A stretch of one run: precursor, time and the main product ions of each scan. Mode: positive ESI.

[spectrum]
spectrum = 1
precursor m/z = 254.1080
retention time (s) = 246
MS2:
93.069 10; 106.064 9; 107.074 53; 107.083 8; 120.079 20; 132.081 9;
135.067 45; 135.075 14; 160.111 32; 160.118 15; 162.095 9; 172.113 14;
236.127 100; 237.127 11

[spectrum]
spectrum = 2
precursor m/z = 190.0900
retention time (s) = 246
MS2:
118.066 41; 121.064 100; 130.077 36; 132.081 26; 133.087 46; 135.082 39;
145.101 26; 146.060 88; 146.071 30; 147.068 34; 158.075 37; 161.083 72;
162.090 25; 173.095 32

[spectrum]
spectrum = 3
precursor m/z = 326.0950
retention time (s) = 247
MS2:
100.115 10; 101.059 100; 101.069 24; 105.071 13; 112.118 11; 126.091 9;
149.095 25; 186.113 71; 186.124 10; 190.128 9; 226.133 13; 268.140 9;
289.169 11; 308.154 17

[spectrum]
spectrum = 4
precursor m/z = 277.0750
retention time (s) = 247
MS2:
91.054 64; 115.054 38; 119.087 36; 121.071 39; 129.068 58; 129.074 42;
133.065 100; 137.059 55; 150.095 61; 157.105 37; 161.103 42; 167.085 40;
175.073 37; 259.196 37

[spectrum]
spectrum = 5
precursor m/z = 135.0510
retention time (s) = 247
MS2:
65.038 5; 77.039 10; 77.044 6; 91.054 100; 91.061 21; 92.058 7;
101.042 5; 103.052 4; 105.074 5; 115.055 58; 119.048 12; 121.092 6

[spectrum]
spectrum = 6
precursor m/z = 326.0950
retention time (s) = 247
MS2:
98.098 9; 101.059 100; 101.064 49; 102.065 9; 112.112 8; 126.092 13;
149.095 18; 166.088 12; 186.112 66; 187.123 10; 224.050 9; 226.056 10;
237.141 9; 290.215 8

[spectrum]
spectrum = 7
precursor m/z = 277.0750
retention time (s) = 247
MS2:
91.060 52; 105.072 45; 119.087 76; 129.070 36; 131.089 45; 133.067 40;
137.060 54; 142.074 39; 149.063 40; 150.093 100; 176.148 40; 231.102 39;
256.000 37; 260.126 42

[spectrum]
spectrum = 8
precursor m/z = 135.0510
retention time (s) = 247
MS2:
65.039 13; 77.040 16; 79.057 4; 91.054 100; 92.061 5; 102.047 7;
105.071 15; 107.048 7; 107.055 6; 115.056 52; 119.050 5; 120.057 5

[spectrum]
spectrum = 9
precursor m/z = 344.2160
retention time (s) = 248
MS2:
72.077 9; 72.082 37; 84.085 11; 86.098 100; 93.070 9; 95.050 12;
135.121 10; 145.102 16; 155.056 9; 185.163 44; 185.172 48; 224.117 9;
231.171 11; 240.092 11

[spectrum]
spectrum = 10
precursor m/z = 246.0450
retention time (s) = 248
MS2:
129.070 100; 130.063 18; 130.070 19; 147.064 18; 154.064 56; 155.075 31;
156.042 18; 156.081 45; 166.060 20; 166.069 32; 183.068 26; 184.076 54;
210.052 24; 210.063 19

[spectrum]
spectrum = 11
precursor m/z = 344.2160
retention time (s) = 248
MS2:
72.081 50; 86.097 100; 86.102 39; 93.070 14; 95.051 14; 133.080 13;
144.094 10; 149.024 12; 185.164 66; 185.179 15; 186.174 12; 189.096 12;
217.042 11; 344.218 16

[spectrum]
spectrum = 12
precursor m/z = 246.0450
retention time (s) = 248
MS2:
95.017 27; 120.083 32; 129.070 80; 132.086 27; 133.091 27; 154.065 100;
155.073 32; 156.047 27; 156.082 42; 161.082 31; 166.068 38; 170.125 29;
183.068 27; 184.074 39

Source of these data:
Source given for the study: cover crops
Preparation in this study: Root exudates analyzed by UPLC coupled to Xevo G2-XS Q-TOF mass spectrometer in fast DDA mode.
Study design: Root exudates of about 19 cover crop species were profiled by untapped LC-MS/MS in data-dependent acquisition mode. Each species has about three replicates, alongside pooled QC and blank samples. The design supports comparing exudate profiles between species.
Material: root exudate
Project: CoverCrop RootExudates LCMS/MS DDA
Accession: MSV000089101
